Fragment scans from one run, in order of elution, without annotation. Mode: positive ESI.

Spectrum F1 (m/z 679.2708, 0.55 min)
strong (>30%): 337.1028 365.1329
medium (5-30%): 337.0650 338.1102 366.1378
weak (<5%): 337.0232 338.1524 339.8234 367.1156 372.9707 396.1705 398.0516 429.0970 450.0667 500.5751 517.3311 525.4086 546.8715 571.3926 573.0335 645.1663

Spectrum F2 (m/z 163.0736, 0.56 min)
strong (>30%): 105.0323 163.0753
medium (5-30%): 106.0371 112.0333 131.0017 133.0364 139.0369 139.9879 161.0553
weak (<5%): 117.9812 146.9383

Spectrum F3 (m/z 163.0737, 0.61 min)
strong (>30%): 105.0329 163.0743
medium (5-30%): 95.0505 106.0378 110.0320 114.0419 117.0521 135.0110

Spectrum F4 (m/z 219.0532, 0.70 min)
strong (>30%): 105.0328 191.0564 207.0542 219.0520
medium (5-30%): 84.9620 115.0088 133.0105 146.9993 149.0127 151.0253 154.9429 160.0512 165.0594 168.0729 170.0265 172.9552 189.0514 204.0515 209.0446 209.0664 215.0217 216.0241

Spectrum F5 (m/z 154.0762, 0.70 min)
strong (>30%): 154.0754
medium (5-30%): 88.0282 93.0331 96.0142 105.0366 109.0661 111.0425 112.9903 113.9650 114.0423 118.0651 119.0170 123.0216 125.0533 130.0537 130.9779 131.9743 133.0503 134.0608 149.9810 151.0144 152.0641

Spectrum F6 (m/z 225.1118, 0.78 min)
strong (>30%): 225.1093
medium (5-30%): 97.9670 99.0420 105.0334 109.0657 117.9765 128.0776 131.0044 139.0743 141.9557 151.1095 152.0716 158.9730 159.9690 164.0683 172.9522 173.0821 189.9606 200.9601 207.0292 207.0572 209.0483

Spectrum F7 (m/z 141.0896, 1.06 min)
strong (>30%): 97.0651 127.0503 131.9741 141.0898
medium (5-30%): 80.9335 81.0718 85.0672 95.0672 97.9690 97.9882 108.9598 109.0415 117.1048 118.0459 118.9675 119.0479 122.0230 123.0827 125.0910 126.9712 129.0341 134.9750

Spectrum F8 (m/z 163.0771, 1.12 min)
strong (>30%): 105.0331 163.0752
medium (5-30%): 95.0464 97.9925 126.9590 128.0595 139.0501 139.9785 148.0389

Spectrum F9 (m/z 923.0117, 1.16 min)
strong (>30%): 677.9761 789.9913 923.0126
medium (5-30%): 185.9486 232.9196 245.9364 247.9323 250.9116 299.9252 319.9352 321.9292 431.9403 433.9413 453.9431 545.9629 563.9738 565.9621 678.9708 769.9813 790.9732
weak (<5%): 259.9335 655.9620

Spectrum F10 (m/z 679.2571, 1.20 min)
strong (>30%): 337.1030 365.1355
medium (5-30%): 338.1065 366.1395
weak (<5%): 285.0570 330.9781 336.9611 337.2426 367.1302 383.9727 400.7668 491.0025 524.8890 534.4725 555.0905 620.7050

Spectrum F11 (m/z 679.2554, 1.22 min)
strong (>30%): 337.1050 365.1350
medium (5-30%): 338.1052 366.1393
weak (<5%): 278.9586 336.0724 419.9617 466.6669 514.3422

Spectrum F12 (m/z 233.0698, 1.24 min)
strong (>30%): 105.0350 160.9919 178.9963 196.0340 197.0124 200.0595 203.9410 208.8302 209.0666 215.0206 218.0730
medium (5-30%): 100.9905 127.0067 154.9869 163.0758 177.0092 192.0695

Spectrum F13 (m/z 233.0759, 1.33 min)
strong (>30%): 233.0789
medium (5-30%): 105.0309 209.0643 215.0257 218.0652
weak (<5%): 87.1012 164.9854 170.9986 178.9984 186.9288 189.0398 190.0098 191.0824 194.9928 197.0029 199.0987 205.0378 227.9575 229.0710

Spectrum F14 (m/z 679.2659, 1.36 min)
strong (>30%): 337.1046 365.1370
medium (5-30%): 338.1035 366.1404
weak (<5%): 183.0088 339.1108 365.0557 417.1391

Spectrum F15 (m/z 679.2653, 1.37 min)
strong (>30%): 337.1030 365.1369
medium (5-30%): 366.1397
weak (<5%): 273.0254 294.9787 338.0646 338.1105 339.1116 367.1380 462.9349 589.3313 604.6959

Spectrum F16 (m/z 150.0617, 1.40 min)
strong (>30%): 105.0337 150.0619
medium (5-30%): 106.0010 106.0377 122.0246 127.0532 128.0170 131.0027

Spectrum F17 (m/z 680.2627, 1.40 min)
strong (>30%): 337.1027 365.1376
medium (5-30%): 338.1089 366.1406
weak (<5%): 325.3703 336.9816 338.0258 339.0997 340.2505 365.0829 365.2087 367.1476 621.6456

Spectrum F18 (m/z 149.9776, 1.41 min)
strong (>30%): 105.0332 149.9777
medium (5-30%): 104.0136 105.9618 106.0172 106.0361 108.9883 118.9309 132.0080 140.9496

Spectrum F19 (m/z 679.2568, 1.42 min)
strong (>30%): 337.1040 365.1369
medium (5-30%): 338.1050 366.1400
weak (<5%): 139.0148 328.2016 337.9326 339.1116 365.0451 366.0970 367.1422 396.4618 455.9150 457.9228 488.5462 508.1296

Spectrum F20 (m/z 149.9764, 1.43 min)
strong (>30%): 105.0328 149.9755
medium (5-30%): 77.0368 99.0025 106.0362 116.9669 122.0193 122.9382 132.0032 140.9520

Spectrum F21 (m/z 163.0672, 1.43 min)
strong (>30%): 105.0315
medium (5-30%): 83.0102 99.0435 109.9939 117.0407 140.0404 150.9724

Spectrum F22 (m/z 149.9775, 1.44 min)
strong (>30%): 105.0330 149.9752
medium (5-30%): 95.0498 117.0393 124.0114 132.0017
weak (<5%): 97.9937 106.0330 115.0098 118.9817 126.9948 137.0260

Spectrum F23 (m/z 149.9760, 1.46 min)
strong (>30%): 105.0334 149.9769
medium (5-30%): 106.0377 123.0430 146.0280
weak (<5%): 105.9609 107.0401 109.0659 115.0085 123.0230 128.0141

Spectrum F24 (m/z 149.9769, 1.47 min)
strong (>30%): 105.0330 149.9769
medium (5-30%): 106.0353 132.0042
weak (<5%): 95.0469 131.0871 134.0653 134.9523 140.9783 148.0181

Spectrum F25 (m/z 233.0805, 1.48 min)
strong (>30%): 233.0774
medium (5-30%): 105.0367 109.0971 123.9711 136.9342 149.0558 212.9420 215.0189 218.0590 221.0733
weak (<5%): 146.9739 153.0707 164.9681 201.0090 206.1047 208.9272 209.0672

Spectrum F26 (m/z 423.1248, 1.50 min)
strong (>30%): 139.0378 291.0868
medium (5-30%): 119.0457 123.0450 149.0596 165.0506 167.0647 203.0704 207.0568 208.8570 223.0904 225.1769 234.0495 273.0816 281.8306 292.0857 325.0174 348.0784 352.9474 365.1389 375.0777 387.0797

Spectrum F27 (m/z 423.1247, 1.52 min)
strong (>30%): 139.0381 165.0568 291.0862
medium (5-30%): 123.0422 144.9900 150.9823 151.0196 162.9985 163.0348 217.0536 223.0869 225.1062 232.0585 243.0469 252.0272 262.1228 263.0595 292.0910 337.1061 353.8363 363.0492 367.1939

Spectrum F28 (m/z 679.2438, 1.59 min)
strong (>30%): 337.1055 365.1349
medium (5-30%): 338.1061 366.1394
weak (<5%): 143.0701 267.0995 276.1060 291.0849 337.0392 367.1421 482.9672 554.5720 616.0767

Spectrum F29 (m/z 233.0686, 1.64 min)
strong (>30%): 105.0328 179.0044
medium (5-30%): 99.0433 113.9604 154.0242 158.0589 181.0501 186.0123 187.0255 192.9707 197.0110 205.9734 209.0332 209.0527 215.0136 216.0274 217.0496 218.0699 220.0519 221.0742

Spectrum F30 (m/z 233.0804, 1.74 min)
strong (>30%): 233.0778
medium (5-30%): 105.0340 178.9945
weak (<5%): 160.0755 163.0776 189.9705 191.0275 192.0925 197.0180 203.0908 214.9953 215.0172 230.0744

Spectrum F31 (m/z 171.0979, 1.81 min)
strong (>30%): 171.0979
medium (5-30%): 95.0448 126.0321 130.0091 139.0393 140.9994 142.9813 160.0761 167.0239
weak (<5%): 88.9493 93.0313 106.9615 111.0807 136.9753 142.0484 143.9974 148.0240 160.0319 162.9991

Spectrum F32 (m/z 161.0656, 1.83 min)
strong (>30%): 161.0665
medium (5-30%): 75.9466 96.0865 97.9707 99.0415 105.0313 126.0448 132.9724 133.0148 139.0510 144.1370 148.0592 149.0126 151.0322 158.9525
weak (<5%): 131.0021

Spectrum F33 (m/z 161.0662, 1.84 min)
strong (>30%): 161.0643
medium (5-30%): 139.0501
weak (<5%): 113.9704 127.0506 130.9996 133.0008 136.9716 141.9607 142.0896 145.0702

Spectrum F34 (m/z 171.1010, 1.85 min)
strong (>30%): 171.0985
medium (5-30%): 122.0236 129.9814 139.0383 148.0166 150.0155 151.0684 153.9603
weak (<5%): 109.9237 147.8265

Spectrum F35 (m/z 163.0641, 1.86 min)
strong (>30%): 89.9423 100.9254 105.0340 116.9693 132.0171 133.1433 139.9789 157.0394

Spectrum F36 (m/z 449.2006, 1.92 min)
strong (>30%): 449.1980
medium (5-30%): 137.0613 147.0409 149.0618 171.0843 172.0155 189.0708 191.0155 197.0002 209.9683 229.1310 257.3096 259.1183 261.0113 267.0703 301.0167 343.0647 351.1465 388.0786 401.0228 413.1647 443.9889

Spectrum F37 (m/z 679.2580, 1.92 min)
strong (>30%): 337.1042 365.1335
medium (5-30%): 338.1037 366.1392
weak (<5%): 251.1051 339.1116 372.9521 427.4674 579.6064 599.1077

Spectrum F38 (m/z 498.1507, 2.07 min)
strong (>30%): 185.0795 498.1497
medium (5-30%): 133.0507 153.0530 167.0730 168.0735 186.0835 194.0607 197.0820 211.0579 227.0947 251.0876 259.0663 280.0227 281.1021 283.0274 313.0589 317.0839 317.1177 337.1080 356.4415 453.1291

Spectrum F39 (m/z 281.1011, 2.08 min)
strong (>30%): 185.0814 223.0583 259.0634 268.0748
medium (5-30%): 81.0311 84.0833 97.0264 110.9748 125.9956 133.0842 141.0253 153.0534 159.0389 161.0191 186.0898 209.0345 211.0519 232.0561 241.0537 247.0466 277.0774 279.0702

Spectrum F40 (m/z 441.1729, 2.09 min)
strong (>30%): 441.1690
medium (5-30%): 95.0255 112.0426 129.0414 143.0709 149.0577 151.0357 160.9935 171.0493 191.0371 206.1241 218.0085 233.0767 239.0704 259.0719 301.0578 333.0426 340.0360 359.1149 387.1115 393.1833 398.3319

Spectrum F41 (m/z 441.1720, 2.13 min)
strong (>30%): 441.1743
medium (5-30%): 83.0499 113.0329 125.0989 149.0585 163.0752 184.0925 197.0114 199.0120 233.0768 241.1031 274.9108 334.1015 337.1070 345.1639 369.0783 369.8791 371.0787 372.0560 376.1329 425.2133 432.1741

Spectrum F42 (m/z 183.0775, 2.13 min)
strong (>30%): 141.9563 159.9632 161.0650 183.0763
medium (5-30%): 97.9691 113.0332 113.9636 115.9787 131.9764 133.0193 153.0529 156.0013 156.9726 160.0629 163.0001 164.9849
weak (<5%): 96.0878 166.9851

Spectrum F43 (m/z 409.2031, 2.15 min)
strong (>30%): 409.1973
medium (5-30%): 77.0369 103.0198 105.0335 123.0461 141.0894 148.0655 149.0537 163.0293 222.0116 246.8945 247.0695 278.1288 284.0832 316.1087 318.0409 325.3040 346.0085 365.1422 371.9579 391.1926 407.2696

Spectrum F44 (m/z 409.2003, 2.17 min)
strong (>30%): 409.2047
medium (5-30%): 391.1950
weak (<5%): 154.9798 184.0711 196.0261 203.0049 225.0741 236.1826 259.1168 291.1178 297.1482 327.1275 355.4413 382.0585 382.9821 389.1556 391.1558 392.2044 396.3791 407.0716 407.1367 407.1768

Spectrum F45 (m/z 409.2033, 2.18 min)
strong (>30%): 391.1973 409.2022
medium (5-30%): 379.1491 392.1837
weak (<5%): 136.9935 156.0091 172.9549 205.0588 217.0726 241.1583 244.9901 247.0686 267.0705 272.0918 282.0367 297.9850 329.0757 337.1871 380.8655 389.0467 391.1153 407.1916

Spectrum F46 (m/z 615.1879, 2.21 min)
strong (>30%): 337.1034
medium (5-30%): 301.0748 338.1076
weak (<5%): 302.0767 337.0562

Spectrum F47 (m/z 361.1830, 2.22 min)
strong (>30%): 163.0745 303.1402 361.1811
medium (5-30%): 105.0327 123.0465 149.0600 156.0218 164.0734 192.0873 202.0118 202.1271 229.0696 243.0644 245.0968 279.0870 301.0761 304.1259 309.0386 317.1544 325.8618 339.2346 358.9865

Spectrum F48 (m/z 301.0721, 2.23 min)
strong (>30%): 301.0713
medium (5-30%): 105.0320 212.9913 226.0226
weak (<5%): 133.1079 146.0651 151.0411 155.0757 161.1115 169.1310 209.0302 230.0125 231.1798 235.2015 253.9470 255.0793 256.0793 256.7831 261.0664 277.0284 281.0243 299.1001

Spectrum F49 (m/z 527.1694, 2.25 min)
strong (>30%): 127.0746 179.0036 220.0723 224.0167 227.0451 233.0435 261.0647 269.0827 283.1539 311.0913 317.0687 329.0883 337.1028 339.0702 344.0795 351.0229 368.9012 382.9995 415.9745 422.2029 442.1139 488.2263

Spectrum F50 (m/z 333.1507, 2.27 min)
strong (>30%): 149.0585
medium (5-30%): 105.0326 150.0626 333.1551
weak (<5%): 198.0710 248.1375 278.0728 282.0828 295.1217 297.1945 315.1182 318.2131 331.0482

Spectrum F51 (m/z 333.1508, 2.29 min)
strong (>30%): 149.0591
medium (5-30%): 150.0619 333.1531
weak (<5%): 99.0453 105.0337 137.0213 148.9765 150.0381 165.1282 173.0863 195.0542 201.0427 211.0769 226.2742 309.3769 314.2017 322.0796 330.6618

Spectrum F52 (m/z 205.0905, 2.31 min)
strong (>30%): 205.0912
medium (5-30%): 77.0202 105.0349 139.0553 143.1028 161.0669 163.0247 167.1124 177.1226 179.0972 183.0768 193.0441 194.0160
weak (<5%): 167.9746 182.9774

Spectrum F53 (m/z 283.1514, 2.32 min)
strong (>30%): 283.1501
medium (5-30%): 109.1010 110.0713 116.0081 123.0448 125.0941 136.0392 147.0798 153.0867 158.0589 165.0874 167.0697 215.0428 226.0804 236.9806 258.9138 259.0830 264.1274 265.0676 265.1383 278.0816 281.1345

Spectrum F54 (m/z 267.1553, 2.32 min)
strong (>30%): 267.1580
medium (5-30%): 105.0316 123.0397 145.0645 150.0584 157.8863 163.1148 166.0362 172.9515 174.0950 179.0009 195.0498 209.1548 215.0186 223.0258 223.0501 223.0835 241.0788 249.0500 249.1091 251.0492 264.0891

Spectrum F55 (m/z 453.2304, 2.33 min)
strong (>30%): 453.2297
medium (5-30%): 435.2218 436.2262
weak (<5%): 145.0219 150.0575 150.0972 217.0845 220.0672 244.0343 251.0821 282.1208 284.0973 296.0961 297.0817 323.0513 342.2042 375.3357 379.1401 410.0521 433.2704 436.1685 451.1964

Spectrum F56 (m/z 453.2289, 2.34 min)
strong (>30%): 453.2282
medium (5-30%): 435.2181 451.2127
weak (<5%): 149.0611 173.0972 181.0486 183.1136 193.0932 204.0984 239.1267 240.0715 283.1144 285.0573 347.0986 366.0190 368.1016 385.1077 403.1241 406.9145 410.1348 410.1803 436.2249

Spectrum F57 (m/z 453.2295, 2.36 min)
strong (>30%): 435.2228 453.2269
medium (5-30%): 105.0322 123.0438 157.0182 177.0420 186.0711 200.1056 205.0800 243.0159 278.0888 279.0488 294.9928 296.1694 299.0727 364.0739 374.0673 385.7019 424.0657 436.1563 436.2228 450.2566

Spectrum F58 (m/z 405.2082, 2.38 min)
strong (>30%): 347.1619 405.2067
medium (5-30%): 96.9875 121.0316 133.0647 159.0263 171.0738 173.0464 181.0459 188.0723 199.0884 209.0620 239.0691 240.1498 261.1007 274.1004 337.1155 338.0004 348.1675 384.6762 390.2261 403.0378

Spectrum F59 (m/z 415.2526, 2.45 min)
strong (>30%): 89.0582 133.0865 177.1131 415.2578
medium (5-30%): 90.0613 131.0002 131.0739 149.0575 166.0560 195.9889 217.1303 233.0756 237.0457 242.9063 249.0508 261.0948 267.0572 284.1645 327.1941 383.1655 397.1017 408.0247

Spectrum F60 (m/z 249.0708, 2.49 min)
strong (>30%): 249.0707
medium (5-30%): 85.0614 107.0465 116.0849 133.0526 137.0896 175.0833 180.0425 194.1224 209.0355 215.0270 218.0899 233.1466 235.1213 237.0258 241.0826 247.0818
weak (<5%): 120.9938 151.1114 219.0655

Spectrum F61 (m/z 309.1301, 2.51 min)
strong (>30%): 234.0834 309.1339
medium (5-30%): 97.0320 115.0760 123.0379 144.9965 154.9385 177.0569 204.0532 207.0959 209.1139 212.0663 217.1354 223.0645 225.0303 228.0456 230.0916 247.0882 259.0598 262.1162 286.0665 295.0840

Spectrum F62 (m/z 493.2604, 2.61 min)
strong (>30%): 493.2633
medium (5-30%): 98.9603 127.0369 153.0512 154.0605 182.0688 185.0798 246.1043 249.0705 265.1433 267.1538 281.1393 282.1018 283.1502 290.0736 297.0493 320.0653 326.1062 435.2161 436.2240 452.1367 490.1934

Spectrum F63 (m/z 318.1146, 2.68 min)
strong (>30%): 149.0602 150.0621
medium (5-30%): 77.0363 85.0225 117.0581 139.1232 155.0666 184.0123 189.0558 204.0729 215.0333 225.0751 238.0536 243.0951 245.0741 258.0954 281.1754 283.1193 287.1226 299.1389 300.1118 303.1128

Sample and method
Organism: Homo sapiens
Mass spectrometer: maXis
Preparation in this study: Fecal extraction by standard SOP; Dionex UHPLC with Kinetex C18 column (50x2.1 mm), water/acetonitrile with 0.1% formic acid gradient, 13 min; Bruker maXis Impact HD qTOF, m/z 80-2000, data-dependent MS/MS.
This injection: material: feces
Dataset: Danone fermentation study
